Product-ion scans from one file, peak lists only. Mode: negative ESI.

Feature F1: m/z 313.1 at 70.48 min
mz = [298.0, 283.1];
y = [100, 3];

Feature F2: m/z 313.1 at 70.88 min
mz = [298.0, 283.2];
y = [100, 3];

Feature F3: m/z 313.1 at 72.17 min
mz = [298.0, 283.1];
y = [100, 3];

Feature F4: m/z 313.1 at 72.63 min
mz = [298.1, 283.1];
y = [100, 3];

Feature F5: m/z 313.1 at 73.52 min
mz = [298.1, 285.1, 270.1, 295.2, 283.2];
y = [100, 9, 3, 3, 2];

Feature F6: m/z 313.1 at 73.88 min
mz = [298.1, 285.2, 295.2, 270.1, 283.1];
y = [100, 6, 3, 2, 2];

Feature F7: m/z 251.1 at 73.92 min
mz = [251.1, 207.2, 223.1, 222.1, 233.3, 208.1, 209.1, 189.1, 112.0, 193.0, 179.1, 161.3, 191.2, 232.5, 221.1, 235.9, 215.0, 177.0, 137.1, 113.1, 195.1, 224.2];
y = [100, 11, 7, 7, 6, 5, 2, 2, 2, 2, 2, 1, 1, 1, 1, 1, 1, 1, 1, 1, 1, 1];

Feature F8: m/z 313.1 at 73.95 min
mz = [298.0, 285.1, 270.1, 295.2, 283.1];
y = [100, 8, 4, 3, 2];

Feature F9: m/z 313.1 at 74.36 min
mz = [298.1, 285.2, 283.2, 270.2, 295.1];
y = [100, 6, 3, 2, 2];

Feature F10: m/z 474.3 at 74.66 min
mz = [277.2];
y = [100];

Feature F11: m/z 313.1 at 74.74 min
mz = [298.0, 285.1, 270.1, 283.1];
y = [100, 5, 3, 2];

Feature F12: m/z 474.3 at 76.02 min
mz = [277.3, 278.2, 196.0];
y = [100, 18, 3];

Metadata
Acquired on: LTQ-FT
